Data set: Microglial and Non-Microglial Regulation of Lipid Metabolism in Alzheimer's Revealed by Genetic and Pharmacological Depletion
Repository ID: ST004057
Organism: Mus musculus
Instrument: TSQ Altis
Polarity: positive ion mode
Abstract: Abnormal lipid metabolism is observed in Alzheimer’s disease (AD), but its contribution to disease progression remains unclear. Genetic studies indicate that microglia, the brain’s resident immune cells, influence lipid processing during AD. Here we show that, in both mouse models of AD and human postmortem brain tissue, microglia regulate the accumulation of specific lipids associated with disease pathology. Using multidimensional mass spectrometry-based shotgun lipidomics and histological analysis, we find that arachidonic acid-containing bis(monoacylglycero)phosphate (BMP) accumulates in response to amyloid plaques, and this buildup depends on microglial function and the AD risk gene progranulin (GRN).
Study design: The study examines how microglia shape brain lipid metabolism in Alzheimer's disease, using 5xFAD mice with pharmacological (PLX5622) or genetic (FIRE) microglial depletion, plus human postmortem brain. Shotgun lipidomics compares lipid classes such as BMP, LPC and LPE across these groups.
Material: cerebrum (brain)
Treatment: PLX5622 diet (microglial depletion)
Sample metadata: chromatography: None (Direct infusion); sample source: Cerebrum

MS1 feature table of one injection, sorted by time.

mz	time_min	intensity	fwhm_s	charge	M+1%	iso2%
882.6	6.95	2.0e5	3	1	38	-
730.5	6.95	2.0e5	137	-	-	-
881.6	6.95	1.8e5	4	-	-	-
633.3	6.95	1.7e5	6	1	51	-
846.8	6.95	1.3e5	137	-	-	-
988.3	6.95	9.5e4	127	-	-	-
987.7	6.95	9.4e4	10	-	-	-
691.7	6.95	8.5e4	129	-	-	-
965.0	6.95	7.2e4	131	-	-	-
982.3	6.95	6.6e4	14	-	-	-
631.4	6.96	2.4e5	141	-	-	-
820.3	6.96	2.3e5	127	-	-	-
831.0	6.96	2.0e5	6	-	-	-
751.8	6.96	1.9e5	139	-	-	-
632.5	6.96	1.9e5	133	-	-	-
669.0	6.96	1.2e5	139	-	-	-
957.1	6.96	1.0e5	7	-	-	-
663.0	6.96	9.8e4	132	-	-	-
912.3	6.96	9.8e4	6	-	-	-
915.7	6.96	8.4e4	128	-	-	-
924.2	6.96	5.2e4	131	-	-	-
984.7	6.96	4.4e4	6	-	-	-
617.3	6.97	1.2e5	127	-	-	-
657.7	6.97	1.2e5	5	-	-	-
672.2	6.97	1.2e5	14	-	-	-
718.9	6.97	1.1e5	129	-	-	-
863.8	6.97	1.1e5	128	-	-	-
918.8	6.97	1.1e5	135	-	-	-
921.6	6.97	1.0e5	10	1	80	-
688.1	6.97	9.8e4	128	-	-	-
904.7	6.97	8.5e4	7	-	-	-
721.7	6.97	8.4e4	129	-	-	-
920.3	6.97	8.2e4	126	-	-	-
960.4	6.97	7.3e4	131	-	-	-
981.5	6.97	6.1e4	127	-	-	-
668.5	6.97	6.0e4	128	-	-	-
975.9	6.97	5.9e4	3	-	-	-
931.9	6.97	4.9e4	3	-	-	-
722.3	6.99	2.0e5	128	-	-	-
781.9	6.99	1.8e5	127	-	-	-
802.2	6.99	1.5e5	133	-	-	-
708.2	6.99	1.1e5	133	-	-	-
896.7	6.99	1.1e5	133	-	-	-
950.4	6.99	1.0e5	132	-	-	-
671.3	6.99	9.8e4	136	-	-	-
706.4	6.99	9.8e4	137	-	-	-
885.7	6.99	9.4e4	129	-	-	-
883.1	6.99	8.9e4	126	-	-	-
660.8	6.99	8.9e4	127	-	-	-
651.7	6.99	8.3e4	128	-	-	-
904.0	6.99	8.2e4	10	-	-	-
879.5	6.99	8.2e4	139	-	-	-
659.1	6.99	6.8e4	129	-	-	-
959.5	6.99	6.5e4	125	-	-	-
955.7	6.99	6.3e4	132	-	-	-
909.9	6.99	6.1e4	4	-	-	-
929.8	6.99	6.1e4	130	-	-	-
929.0	6.99	4.2e4	5	-	-	-
889.1	6.99	4.2e4	6	-	-	-
758.4	7.00	1.9e5	135	-	-	-
611.5	7.00	1.4e5	139	-	-	-
629.1	7.00	1.0e5	125	-	-	-
619.4	7.00	9.9e4	137	-	-	-
690.4	7.00	9.6e4	132	-	-	-
613.7	7.00	8.3e4	135	-	-	-
702.3	7.00	7.0e4	150	-	-	-
943.0	7.00	4.6e4	132	-	-	-
648.2	9.02	8.3e4	138	-	-	-
713.8	9.04	1.9e5	130	-	-	-
405.2	9.04	1.8e5	9	-	-	-
577.1	9.04	1.4e5	9	-	-	-
388.0	9.04	1.0e5	13	-	-	-
364.3	9.04	9.8e4	22	-	-	-
359.1	9.04	9.1e4	21	-	-	-
528.3	9.04	8.6e4	18	-	-	-
397.2	9.04	8.4e4	18	-	-	-
358.2	9.04	6.0e4	22	-	-	-
362.2	9.04	5.1e4	7	-	-	-
355.1	9.07	1.6e5	5	-	-	-
502.2	9.07	1.5e5	10	-	-	-
449.2	9.07	1.4e5	9	-	-	-
598.4	9.07	1.3e5	5	-	-	-
532.2	9.07	1.2e5	17	-	-	-
501.2	9.07	1.0e5	8	-	-	-
391.2	9.07	1.0e5	16	-	-	-
597.2	9.07	9.6e4	8	-	-	-
396.1	9.07	8.9e4	8	-	-	-
540.2	9.07	7.7e4	7	-	-	-
450.1	9.07	6.6e4	20	-	-	-
484.2	9.07	6.4e4	8	-	-	-
399.1	9.07	5.0e4	21	-	-	-
373.1	9.09	2.1e5	14	-	-	-
461.2	9.09	1.8e5	23	-	-	-
403.2	9.09	1.7e5	5	1	37	-
581.2	9.09	1.4e5	7	-	-	-
453.2	9.09	1.1e5	14	-	-	-
372.2	9.09	1.0e5	12	-	-	-
672.6	9.09	1.0e5	4	-	-	-
533.3	9.09	8.5e4	18	-	-	-
420.1	9.09	7.3e4	18	-	-	-
